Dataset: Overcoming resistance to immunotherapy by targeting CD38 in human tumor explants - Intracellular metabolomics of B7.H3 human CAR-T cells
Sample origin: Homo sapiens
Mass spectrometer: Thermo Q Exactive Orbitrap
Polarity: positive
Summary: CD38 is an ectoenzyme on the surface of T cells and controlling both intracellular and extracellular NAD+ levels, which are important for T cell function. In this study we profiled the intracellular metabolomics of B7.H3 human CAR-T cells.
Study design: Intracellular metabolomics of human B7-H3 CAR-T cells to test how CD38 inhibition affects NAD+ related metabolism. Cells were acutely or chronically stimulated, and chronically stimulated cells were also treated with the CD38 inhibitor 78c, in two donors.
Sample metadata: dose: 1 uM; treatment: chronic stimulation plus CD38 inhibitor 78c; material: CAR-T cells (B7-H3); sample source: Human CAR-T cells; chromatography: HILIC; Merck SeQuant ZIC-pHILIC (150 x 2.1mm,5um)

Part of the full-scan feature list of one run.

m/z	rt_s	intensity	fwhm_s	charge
200.103	464	5.0e5	27	-
328.124	464	4.9e5	15	-
308.088	464	4.6e5	26	-
327.130	464	2.7e5	41	-
162.103	465	5.7e5	15	-
294.082	465	2.9e5	19	-
111.092	465	2.7e5	59	-
153.114	466	3.4e5	23	-
201.051	468	1.1e6	16	-
162.122	468	7.4e5	14	-
162.118	469	9.6e5	15	-
162.167	469	4.7e5	12	-
154.057	469	3.4e5	10	-
239.067	470	6.3e5	61	-
186.096	470	3.6e5	31	-
170.129	471	2.1e6	26	1
163.110	471	1.0e6	13	-
274.140	471	7.4e5	19	-
200.056	471	5.9e5	103	-
377.119	471	5.4e5	15	-
231.062	471	4.9e5	15	-
257.027	472	9.6e5	13	-
233.113	472	9.5e5	37	-
102.092	472	4.2e5	12	-
141.066	473	1.7e6	37	-
302.135	473	3.9e5	31	-
379.122	473	3.0e5	12	-
236.014	476	2.3e6	29	1
209.060	476	6.3e5	12	-
263.124	476	5.7e5	13	-
254.114	476	3.5e5	23	-
172.024	476	3.0e5	16	-
191.103	477	5.2e5	17	-
251.988	477	4.2e5	28	-
449.040	477	3.8e5	21	-
275.101	477	3.6e5	14	-
240.098	477	3.5e5	59	-
306.082	477	3.2e5	17	-
296.086	477	3.2e5	16	-
390.104	477	2.9e5	37	-
318.130	478	4.8e5	13	-
277.041	478	2.9e5	28	-
216.098	479	3.1e5	13	-
202.071	480	1.1e6	20	-
212.084	480	3.0e5	22	-
329.062	482	1.6e6	9	1
222.097	482	5.7e5	29	-
273.120	482	5.4e5	19	-
187.144	482	4.0e5	64	-
240.108	482	3.9e5	9	-
207.098	482	3.8e5	15	-
276.119	483	1.0e6	14	1
292.114	483	1.0e6	14	-
172.116	483	6.2e5	192	-
351.044	483	5.5e5	9	-
218.114	483	4.6e5	19	-
173.056	484	2.0e6	15	1
192.087	484	5.8e5	12	-
261.121	484	4.8e5	60	-
105.074	484	3.7e5	60	-
169.097	484	2.6e5	30	-
211.012	485	8.5e5	13	-
385.128	485	4.5e5	15	-
304.150	485	3.0e5	15	-
249.108	486	1.6e6	39	1
148.097	486	3.8e5	19	-
285.120	487	3.5e5	21	-
337.115	487	2.8e5	22	-
261.108	489	2.4e6	13	1
276.066	489	2.6e5	7	-
245.077	490	1.2e6	22	-
173.092	490	7.6e5	16	-
192.077	490	3.1e5	17	-
172.061	491	3.8e5	6	-
267.109	491	3.6e5	13	-
149.027	492	1.5e6	12	-
159.077	492	8.7e5	15	-
123.041	492	6.1e5	69	-
194.049	492	5.7e5	9	-
136.062	492	3.1e5	67	-
244.129	492	2.8e5	14	-
186.088	492	2.7e5	14	-
171.064	493	1.6e6	12	-
174.063	493	1.5e6	12	-
286.104	493	1.2e6	17	1
158.093	493	5.7e5	16	-
123.055	493	4.9e5	57	-
950.824	493	3.9e5	22	3
419.164	493	3.6e5	12	-
173.067	493	2.7e5	10	-
269.077	494	7.6e5	17	-
77.027	496	3.1e5	10	-
225.049	497	1.7e6	9	-
178.123	497	4.2e5	85	-
307.040	497	3.4e5	8	-
271.093	498	1.2e6	17	1
209.004	498	1.0e6	20	-
247.129	498	9.9e5	12	-
163.072	498	9.6e5	14	-
158.056	498	8.7e5	13	-
212.104	498	5.7e5	24	-
121.040	498	4.7e5	10	-
179.082	499	3.5e5	29	-
287.088	499	3.1e5	36	-
291.119	499	3.0e5	37	-
139.018	499	2.8e5	81	-
169.061	500	1.3e6	12	1
235.093	500	6.6e5	10	-
237.108	500	6.4e5	17	-
376.086	500	3.8e5	22	-
351.083	500	3.1e5	22	-
117.066	500	3.0e5	21	-
115.095	500	2.9e5	71	-
216.051	500	2.7e5	15	-
244.093	501	1.5e6	15	1
166.071	501	1.3e6	47	-
296.098	501	1.2e6	13	-
204.087	501	1.2e6	13	-
248.077	501	9.7e5	29	-
376.135	501	8.4e5	23	1
196.061	501	5.8e5	14	-
321.093	501	5.6e5	32	-
295.114	501	5.1e5	30	-
279.059	501	4.8e5	12	-
160.061	501	4.6e5	10	-
242.077	501	4.1e5	14	-
151.051	501	4.0e5	10	-
186.076	501	3.9e5	17	-
950.712	501	3.8e5	24	3
227.103	501	3.6e5	32	-
206.103	501	3.5e5	13	-
153.103	501	3.3e5	22	-
164.067	501	2.8e5	44	-
269.040	502	1.3e6	8	-
333.093	502	1.1e6	12	-
211.019	502	6.1e5	10	-
305.098	502	6.0e5	22	-
354.103	502	5.5e5	18	-
303.083	502	5.3e5	13	-
205.068	504	1.1e6	10	-
220.082	504	9.8e5	64	-
129.066	504	9.7e5	28	-
259.093	504	8.3e5	20	-
333.060	504	6.5e5	8	-
322.077	504	5.9e5	30	-
260.077	504	3.5e5	43	-
250.086	504	3.3e5	16	-
228.098	505	9.4e5	16	-
328.105	505	6.6e5	8	-
331.045	505	5.3e5	9	-
181.061	505	5.3e5	15	-
112.040	505	4.6e5	20	-
319.024	505	4.0e5	6	-
378.115	505	3.2e5	9	-
251.096	505	2.6e5	39	-
298.094	506	1.8e6	8	1
303.050	506	1.2e6	8	-
403.147	506	1.0e6	13	1
199.072	506	9.9e5	14	-
194.118	506	9.5e5	229	-
326.089	506	9.0e5	9	-
181.009	506	6.7e5	9	-
150.066	506	5.0e5	12	-
297.098	506	4.5e5	8	-
166.061	506	3.4e5	10	-
354.084	506	3.1e5	12	-
273.072	506	2.8e5	31	-
143.045	507	2.1e6	10	-
248.124	507	8.1e5	51	-
190.071	507	7.5e5	20	-
118.065	507	5.5e5	72	-
238.083	507	4.7e5	15	-
263.000	507	4.5e5	13	-
407.024	507	3.4e5	8	-
284.982	507	3.1e5	10	-
208.082	508	4.1e5	12	-
125.035	508	2.7e5	12	-
495.140	509	3.8e5	15	-
190.051	509	3.1e5	62	-
166.050	509	2.8e5	13	-
328.078	510	1.4e6	12	1
358.125	510	1.0e6	44	1
247.140	510	6.9e5	10	-
261.072	510	5.1e5	17	-
262.092	510	4.4e5	24	-
243.098	510	4.1e5	13	-
215.067	512	1.3e6	12	-
357.141	512	1.1e6	16	1
128.034	512	9.9e5	37	-
194.103	512	9.4e5	36	-
172.061	512	8.9e5	16	-
302.099	512	8.7e5	13	-
410.084	512	8.0e5	14	-
226.071	512	7.4e5	10	-
282.119	512	4.8e5	10	-
276.072	512	4.6e5	29	-
266.064	512	4.5e5	7	-
211.108	512	4.1e5	20	-
241.082	512	4.0e5	24	-
242.114	512	3.7e5	15	-
264.108	512	3.4e5	9	-
276.196	512	3.1e5	50	-
386.120	512	2.8e5	33	-
266.087	512	2.7e5	24	-
138.055	512	2.6e5	28	-
225.072	512	2.6e5	22	-
278.087	513	5.4e5	32	-
142.050	513	4.1e5	53	-
195.062	513	3.4e5	16	-
115.076	513	3.4e5	40	-
160.024	513	3.4e5	12	-
348.055	513	3.4e5	8	-
231.050	513	3.4e5	14	-
313.176	513	3.3e5	24	-
336.022	513	3.3e5	8	-
350.060	513	3.0e5	13	-
165.079	513	2.7e5	14	-
140.034	514	4.3e5	12	-
213.094	514	3.4e5	24	-
421.184	514	2.8e5	17	-
258.045	515	7.2e5	13	-
303.069	515	6.3e5	12	-
84.045	515	5.0e5	22	-
201.040	515	2.7e5	20	-
203.056	516	1.6e6	14	1
229.130	516	1.0e6	14	-
246.109	516	9.4e5	14	-
195.077	516	8.6e5	17	-
147.040	516	7.3e5	8	-
250.051	516	7.2e5	61	-
146.045	516	6.8e5	17	-
232.043	516	6.5e5	17	-
306.082	516	6.5e5	10	-
338.342	516	5.5e5	17	-
243.048	516	5.4e5	13	-
346.125	516	5.1e5	12	-
130.050	516	4.6e5	26	-
285.072	516	4.2e5	25	-
209.077	516	4.0e5	17	-
289.055	516	3.7e5	25	-
156.029	517	2.1e6	16	-
191.067	517	1.3e6	29	-
143.034	517	1.1e6	14	-
263.087	517	9.0e5	15	-
341.060	517	9.0e5	9	-
189.985	517	7.7e5	13	-
214.099	517	5.4e5	29	-
164.056	517	4.9e5	25	-
403.010	517	4.2e5	9	-
221.066	517	3.8e5	13	-
314.085	517	3.7e5	12	-
251.988	517	3.2e5	15	-
85.029	517	3.1e5	13	-
235.030	517	2.9e5	16	-
346.058	517	2.8e5	7	-
298.113	517	2.6e5	12	-
110.024	517	2.6e5	18	-
236.014	519	1.7e6	16	-
147.029	519	1.2e6	10	-
238.092	519	8.7e5	10	-
214.032	519	7.4e5	15	-
129.018	519	4.3e5	10	-
391.029	519	2.8e5	9	-
235.051	519	2.6e5	9	-
603.067	520	2.8e5	12	-
391.054	521	1.3e6	12	-
501.055	522	2.4e6	13	-
448.051	522	2.2e6	15	-
336.053	522	1.9e6	13	-
285.047	522	1.7e6	10	-
707.077	522	1.4e6	12	-
179.041	522	1.2e6	12	-
287.044	522	1.2e6	10	-
495.064	522	9.8e5	13	-
283.050	522	9.2e5	12	-
721.056	522	9.1e5	13	-
605.064	522	6.8e5	9	-
395.048	522	6.4e5	13	-
607.061	522	5.7e5	12	-
280.102	522	5.3e5	43	-
552.061	522	4.9e5	12	1
662.062	522	4.7e5	10	-
716.026	522	4.5e5	6	-
505.049	522	4.4e5	12	-
79.229	522	4.2e5	12	-
181.038	522	4.2e5	13	-
550.064	522	4.0e5	9	-
289.041	522	3.8e5	10	-
718.023	522	3.6e5	14	-
79.007	522	3.5e5	12	-
720.020	522	3.5e5	14	-
656.070	522	3.3e5	12	-
79.451	522	3.2e5	10	-
79.228	522	3.0e5	12	-
343.006	522	2.8e5	13	-
174.040	523	2.3e6	16	-
148.061	523	2.2e6	18	-
302.071	523	1.8e6	9	-
177.044	523	1.3e6	12	-
342.045	523	1.3e6	12	-
442.060	523	1.3e6	14	-
503.052	523	1.2e6	12	-
393.051	523	1.2e6	13	-
274.093	523	1.1e6	12	-
190.035	523	1.1e6	8	-
332.147	523	9.3e5	11	-
237.108	523	8.7e5	7	-
450.048	523	8.0e5	12	-
307.066	523	7.4e5	20	-
218.066	523	7.2e5	17	-
162.076	523	7.0e5	28	-
208.046	523	6.2e5	8	-
389.057	523	6.2e5	12	-
198.098	523	6.1e5	8	-
230.027	523	5.4e5	12	-
658.067	523	5.3e5	12	-
660.064	523	5.1e5	12	-
236.077	523	4.9e5	15	-
210.061	523	4.5e5	12	-
449.039	523	4.5e5	12	-
118.050	523	4.4e5	8	-
165.082	523	4.3e5	9	-
174.998	523	4.3e5	9	-
294.082	523	3.6e5	17	-
609.058	523	3.5e5	12	-
261.061	523	3.5e5	15	-
344.042	523	3.4e5	9	-
346.088	523	3.0e5	5	-
269.061	524	7.3e5	15	-
307.027	524	5.2e5	12	-
165.095	524	4.8e5	12	-
301.075	524	4.8e5	9	-
243.061	524	4.3e5	9	-
166.085	524	3.9e5	13	-
293.098	524	3.9e5	28	-
310.113	524	3.7e5	6	-
191.084	524	3.5e5	12	-
292.103	524	3.5e5	7	-
80.948	524	3.3e5	18	-
187.069	525	1.5e6	11	-
147.077	525	1.3e6	17	-
380.112	525	2.8e5	6	-
291.043	525	2.7e5	12	-
244.093	527	2.4e6	10	-
107.066	527	2.2e6	11	-
78.067	527	1.7e6	10	-
457.139	527	1.5e6	7	-
74.060	527	9.4e5	10	-
124.073	527	6.4e5	9	-
245.077	527	5.8e5	9	-
447.051	527	5.2e5	8	-
328.114	527	5.1e5	8	-
458.123	527	4.3e5	8	-
71.072	527	3.3e5	17	-
549.137	527	3.3e5	5	-
168.113	527	2.8e5	20	-
110.071	528	1.7e6	30	-
412.118	528	1.5e6	6	-
422.051	528	1.4e6	6	-
518.039	528	1.4e6	5	-
550.135	528	1.0e6	6	-
445.163	528	9.1e5	6	-
387.084	528	6.4e5	7	-
170.045	528	4.4e5	11	-
226.082	528	3.7e5	9	-
258.219	529	2.0e6	6	-
258.084	529	1.6e6	16	-
414.065	529	1.2e6	11	-
117.076	529	5.4e5	9	-
270.110	529	5.0e5	7	-
198.088	529	4.5e5	18	-
390.165	529	4.3e5	7	-
344.073	530	1.8e6	9	-
255.109	530	1.6e6	16	-
305.084	530	1.4e6	9	-
258.141	530	1.3e6	14	-
388.081	530	1.1e6	9	-
469.198	530	9.0e5	13	-
294.110	530	6.9e5	15	-
258.076	530	6.9e5	5	-
343.077	530	5.0e5	6	-
430.176	530	3.8e5	8	-
109.076	531	1.9e6	32	-
366.133	531	1.5e6	14	1
318.077	531	1.3e6	14	-
523.199	531	9.7e5	8	-
274.212	531	9.1e5	9	-
185.077	531	7.4e5	15	-
304.587	531	6.8e5	6	-
627.173	531	5.9e5	5	-
225.098	531	4.7e5	6	-
134.081	531	4.1e5	11	-
227.066	532	1.6e6	17	-
384.066	532	1.3e6	11	-
185.102	532	6.6e5	7	-
175.073	532	5.3e5	14	-
537.196	534	1.3e6	8	-
389.180	534	1.2e6	8	-
135.096	534	1.1e6	11	-
698.265	534	7.5e5	7	-
